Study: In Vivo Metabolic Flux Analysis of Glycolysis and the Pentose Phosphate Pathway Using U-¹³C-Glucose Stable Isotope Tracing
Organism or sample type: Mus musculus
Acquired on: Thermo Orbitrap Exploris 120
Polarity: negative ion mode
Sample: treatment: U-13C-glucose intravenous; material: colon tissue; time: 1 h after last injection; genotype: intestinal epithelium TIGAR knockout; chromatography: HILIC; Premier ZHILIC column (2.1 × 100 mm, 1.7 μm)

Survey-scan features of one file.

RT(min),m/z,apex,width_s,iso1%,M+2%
4.27,112.988,3.0e5,7,-,-
4.27,168.078,2.6e5,2,-,-
4.27,173.009,1.9e6,3,6,-
4.27,177.029,9.8e5,1,-,-
4.27,116.007,8.0e5,1,-,-
4.27,156.028,6.0e5,2,7,-
4.27,147.068,3.9e5,1,-,-
4.27,147.030,3.3e5,2,-,-
4.28,230.039,3.6e5,2,-,-
4.28,290.945,3.3e5,4,-,-
4.28,345.088,2.9e5,3,-,-
4.28,361.013,2.3e5,2,-,-
4.28,89.024,1.3e6,4,-,-
4.28,99.009,9.2e5,5,-,-
4.28,227.065,6.3e5,2,18,11
4.28,242.076,2.2e5,2,-,-
4.29,146.065,1.4e6,2,-,-
4.29,112.052,1.2e6,5,-,-
4.29,274.950,1.1e6,5,-,-
4.29,256.940,9.6e5,3,-,-
4.29,128.035,8.6e5,2,-,-
4.29,314.116,5.3e5,2,-,-
4.29,315.120,3.6e5,2,-,-
4.29,260.002,3.2e5,2,-,-
4.29,101.024,1.4e6,2,-,-
4.29,313.113,1.2e6,2,-,-
4.29,147.069,9.9e5,1,-,-
4.29,88.040,6.0e5,8,-,-
4.29,329.087,2.2e5,2,-,-
4.30,85.029,1.8e6,2,-,-
4.30,343.076,1.2e6,5,27,-
4.30,73.029,8.4e5,2,-,-
4.30,541.090,5.9e5,4,-,-
4.30,197.058,3.4e5,5,-,-
4.30,557.064,2.4e5,4,-,-
4.30,103.004,3.5e5,10,-,-
4.30,279.233,2.2e5,35,-,-
4.31,152.996,6.5e5,2,-,-
4.31,148.072,5.8e5,3,-,-
4.31,198.061,4.7e5,4,-,-
4.31,730.179,4.5e5,2,-,-
4.31,459.031,2.7e5,2,-,-
4.31,101.024,1.9e6,3,-,-
4.31,358.046,9.7e5,3,29,60
4.31,128.035,9.6e5,3,-,-
4.31,351.057,9.0e5,3,-,-
4.31,234.992,6.5e5,5,-,-
4.31,421.075,6.3e5,2,-,-
4.31,109.041,5.9e5,3,-,-
4.31,131.035,5.6e5,3,-,-
4.31,375.003,5.1e5,2,-,-
4.31,839.085,4.7e5,2,-,-
4.31,372.031,4.3e5,3,-,-
4.31,390.016,2.7e5,4,-,-
4.31,253.002,2.6e5,5,-,-
4.32,181.045,1.8e6,3,-,-
4.32,443.057,1.3e6,2,18,-
4.32,641.071,8.9e5,2,25,-
4.32,174.017,8.0e5,3,-,-
4.32,822.997,4.5e5,3,-,-
4.32,119.017,4.0e5,4,-,-
4.32,157.014,3.7e5,3,-,-
4.32,203.074,3.5e5,3,-,-
4.32,989.062,3.2e5,3,-,-
4.32,199.065,2.7e5,5,-,-
4.32,769.067,1.9e6,2,36,-
4.32,127.004,1.6e6,3,-,-
4.32,72.993,1.2e6,4,-,-
4.32,129.019,1.2e6,11,-,-
4.32,791.049,8.7e5,3,27,-
4.32,801.015,7.5e5,2,-,-
4.32,83.014,6.0e5,3,-,-
4.32,657.045,4.6e5,2,28,-
4.32,855.058,3.6e5,2,-,-
4.32,180.042,2.8e5,3,-,-
4.32,179.038,2.7e5,3,-,-
4.32,755.078,2.7e5,4,-,-
4.32,746.153,2.4e5,3,-,-
4.32,731.182,2.3e5,2,-,-
4.32,570.045,2.1e5,2,-,-
4.33,201.071,1.3e6,4,-,-
4.33,395.021,7.1e5,4,-,-
4.33,1005.036,3.6e5,3,-,-
4.33,603.000,3.6e5,2,-,-
4.33,983.053,2.7e5,2,-,-
4.33,785.041,1.7e6,3,42,-
4.33,807.023,1.0e6,3,33,-
4.33,593.034,2.8e5,3,-,-
4.33,542.093,3.0e5,4,-,-
4.34,739.104,3.5e5,2,-,-
4.34,130.087,2.2e5,40,-,-
4.35,260.002,3.0e5,2,-,-
4.36,290.945,2.4e5,2,-,-
4.36,203.021,2.1e5,2,-,-
4.37,142.999,1.7e6,1,5,-
4.37,227.065,7.3e5,3,25,14
4.37,226.996,4.4e5,2,-,-
4.37,173.009,1.3e6,2,7,-
4.37,230.039,9.0e5,2,17,11
4.37,314.116,6.7e5,3,-,-
4.37,313.113,1.8e6,3,-,-
4.37,127.051,1.7e6,2,-,-
4.37,361.091,8.4e5,2,15,32
4.37,165.040,4.7e5,1,-,-
4.37,388.110,4.3e5,2,21,-
4.38,315.120,4.2e5,4,-,-
4.38,167.044,2.2e5,4,-,-
4.38,375.070,2.1e5,2,20,-
4.38,171.006,6.8e5,2,-,-
4.38,474.193,4.7e5,2,41,27
4.38,128.055,3.8e5,5,-,-
4.38,737.226,2.8e5,2,20,-
4.38,129.058,2.7e5,3,-,-
4.38,163.061,2.5e5,3,-,-
4.39,127.051,1.9e6,2,-,-
4.39,402.165,1.6e6,4,25,15
4.39,74.025,8.6e5,3,-,-
4.39,671.197,3.9e5,5,-,-
4.39,92.034,3.2e5,9,-,-
4.39,328.124,3.0e5,2,-,-
4.39,444.172,2.3e5,2,-,-
4.39,784.150,8.5e5,4,30,9
4.39,398.120,7.5e5,5,-,-
4.40,87.009,6.5e5,1,-,-
4.40,175.072,2.8e5,2,-,-
4.40,277.140,4.8e5,3,14,-
4.40,905.777,2.8e5,3,-,-
4.41,89.024,1.7e6,5,-,-
4.41,133.014,1.0e6,4,-,-
4.41,118.051,8.1e5,3,-,-
4.41,199.064,3.0e5,4,-,-
4.41,928.299,2.9e5,4,44,-
4.41,200.068,2.9e5,4,-,-
4.41,777.225,2.8e5,2,53,-
4.41,348.087,2.3e5,3,-,-
4.41,136.033,2.3e5,5,-,-
4.41,171.006,9.0e5,4,-,-
4.41,319.091,8.1e5,4,10,-
4.41,299.101,7.8e5,3,12,-
4.41,655.223,7.7e5,5,24,-
4.41,832.301,4.7e5,4,-,-
4.41,245.090,4.5e5,3,-,-
4.41,168.078,3.6e5,4,-,-
4.41,499.183,3.6e5,3,19,-
4.41,78.958,3.3e5,3,-,-
4.41,292.072,3.2e5,5,-,-
4.41,520.123,2.4e5,3,-,-
4.42,154.062,1.5e6,2,-,-
4.42,168.043,1.3e6,3,7,-
4.42,114.020,1.2e6,1,11,-
4.42,428.109,7.2e5,4,13,-
4.42,257.043,6.6e5,3,10,-
4.42,243.077,5.7e5,3,-,-
4.42,209.155,5.0e5,5,-,-
4.42,281.249,4.6e5,46,20,-
4.42,134.047,2.9e5,21,-,-
4.42,92.259,2.8e5,2,-,-
4.42,177.040,2.2e5,5,-,-
4.42,89.024,1.6e6,2,-,-
4.42,152.996,1.0e6,4,-,-
4.42,78.959,9.5e5,3,-,-
4.42,201.071,9.3e5,2,-,-
4.42,912.325,8.4e5,4,38,15
4.42,198.061,8.2e5,4,-,-
4.42,88.040,5.9e5,5,-,-
4.42,770.301,5.6e5,4,31,-
4.42,302.101,2.9e5,2,-,-
4.42,141.017,2.0e6,3,-,-
4.42,191.020,1.2e6,3,-,-
4.42,75.009,8.9e5,5,-,-
4.42,95.025,5.7e5,2,-,-
4.42,70.030,4.9e5,2,-,-
4.42,305.135,3.8e5,6,-,-
4.42,111.009,3.7e5,3,-,-
4.42,253.144,2.3e5,5,-,-
4.42,833.300,2.3e5,3,33,-
4.42,806.278,2.2e5,5,-,-
4.43,388.149,2.0e6,3,14,-
4.43,74.025,1.8e6,2,-,-
4.43,147.030,6.3e5,4,-,-
4.43,85.004,4.7e5,7,-,-
4.43,1027.404,4.1e5,4,39,15
4.43,114.020,1.8e6,3,7,-
4.43,902.354,2.7e5,2,-,-
4.44,852.304,2.7e5,2,21,-
4.44,645.252,2.3e5,2,34,-
4.45,361.138,1.9e6,2,17,-
4.45,112.052,1.1e6,6,7,-
4.45,299.097,8.9e5,3,29,16
4.45,147.030,5.2e5,1,-,-
4.45,102.056,2.5e5,4,-,-
4.45,213.049,2.7e5,6,-,-
4.46,272.086,9.1e5,3,24,16
4.46,187.109,4.2e5,4,-,-
4.46,230.115,3.3e5,3,-,-
4.46,281.087,2.5e5,3,-,-
4.46,191.067,2.4e5,3,-,-
4.46,259.013,1.2e6,4,7,-
4.47,115.004,9.5e5,2,-,-
4.47,142.999,7.1e5,2,6,-
